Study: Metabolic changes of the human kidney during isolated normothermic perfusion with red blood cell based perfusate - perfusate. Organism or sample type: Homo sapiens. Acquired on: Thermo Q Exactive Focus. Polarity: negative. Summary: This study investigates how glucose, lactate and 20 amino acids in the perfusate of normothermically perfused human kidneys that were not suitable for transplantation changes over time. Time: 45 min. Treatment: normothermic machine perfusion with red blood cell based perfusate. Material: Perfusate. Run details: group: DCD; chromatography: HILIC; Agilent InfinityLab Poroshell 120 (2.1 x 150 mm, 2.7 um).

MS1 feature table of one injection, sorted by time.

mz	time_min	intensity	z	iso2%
158.956	5.45	9.4e4	-	-
91.031	5.45	4.1e4	-	-
192.998	5.46	4.6e4	-	-
180.012	5.46	3.9e4	-	-
186.972	5.46	5.0e4	-	-
255.994	5.46	3.5e4	-	-
89.003	5.48	2.4e5	-	-
172.031	5.48	6.4e4	-	-
139.016	5.48	3.6e4	-	-
167.837	5.49	1.4e5	-	-
213.004	5.49	1.2e5	-	-
194.093	5.50	5.7e4	-	-
147.056	5.50	4.2e4	-	-
202.041	5.50	1.2e5	-	-
71.014	5.50	4.2e4	-	-
92.034	5.50	3.2e4	-	-
115.021	5.51	2.8e5	-	-
156.012	5.51	4.7e4	-	-
211.008	5.51	4.3e4	-	-
217.012	5.51	1.3e5	-	-
161.072	5.51	5.1e4	-	-
289.985	5.51	4.3e4	-	-
89.047	5.52	2.7e5	-	-
89.003	5.52	2.2e5	-	-
163.008	5.52	4.9e4	-	-
174.040	5.53	6.4e4	-	-
186.972	5.53	5.6e4	-	-
89.042	5.53	6.5e4	-	-
126.905	5.53	4.4e4	-	-
186.923	5.53	4.2e4	-	-
377.113	5.54	6.8e4	-	-
146.025	5.54	5.9e4	-	-
92.034	5.54	4.1e4	-	-
248.080	5.54	3.5e4	-	-
89.047	5.54	3.0e5	-	-
180.059	5.54	2.3e5	-	-
205.052	5.54	4.1e4	-	-
134.031	5.55	5.0e4	-	-
135.031	5.55	4.1e4	-	-
276.135	5.55	5.2e4	-	-
189.046	5.56	2.7e5	-	-
167.837	5.56	1.6e5	-	-
145.077	5.56	1.4e5	-	-
194.994	5.56	3.3e4	-	-
89.001	5.56	2.9e5	-	-
115.921	5.56	1.2e5	-	-
126.998	5.58	5.3e4	-	-
199.998	5.58	4.8e4	-	-
172.088	5.58	1.4e5	-	-
287.990	5.58	8.5e4	-	-
251.115	5.58	8.1e4	-	-
239.103	5.58	6.4e4	-	-
333.131	5.58	4.0e4	-	-
162.957	5.58	3.8e4	-	-
258.997	5.59	6.1e4	-	-
114.024	5.59	5.9e4	-	-
346.944	5.59	4.3e4	-	-
221.012	5.59	1.8e5	-	-
167.837	5.60	1.4e5	-	-
160.954	5.60	9.1e4	-	-
105.019	5.60	4.5e4	-	-
373.963	5.60	3.2e4	-	-
135.027	5.62	1.6e5	-	-
214.946	5.62	1.1e5	-	-
191.107	5.62	5.4e4	-	-
925.706	5.62	5.3e4	-	-
207.048	5.62	3.7e4	-	-
292.923	5.62	3.2e4	-	-
227.083	5.62	3.2e4	-	-
169.834	5.62	1.9e5	-	-
159.076	5.62	8.4e4	-	-
270.975	5.63	7.7e4	-	-
204.965	5.63	3.3e4	-	-
313.051	5.64	9.6e4	-	-
89.001	5.64	8.9e4	-	-
243.968	5.64	8.7e4	-	-
290.983	5.64	4.0e4	-	-
151.043	5.64	3.2e4	-	-
186.975	5.65	4.9e4	-	-
488.124	5.65	4.0e4	-	-
187.001	5.66	5.3e4	-	-
89.007	5.66	5.1e4	-	-
92.034	5.67	3.9e4	-	-
174.002	5.67	2.5e5	-	-
164.091	5.67	5.7e4	-	-
150.112	5.67	3.3e4	-	-
148.096	5.68	1.2e5	-	-
224.104	5.68	3.5e4	-	-
175.098	5.68	3.8e4	-	-
89.006	5.69	4.9e4	-	-
378.106	5.69	4.0e4	-	-
140.009	5.70	3.2e4	-	-
150.075	5.71	4.5e4	-	-
148.980	5.71	1.7e5	-	-
89.047	5.72	2.8e5	-	-
89.002	5.72	3.0e5	-	-
92.034	5.73	4.0e4	-	-
89.007	5.73	3.8e4	-	-
171.831	5.73	1.1e5	-	-
253.119	5.74	7.3e4	-	-
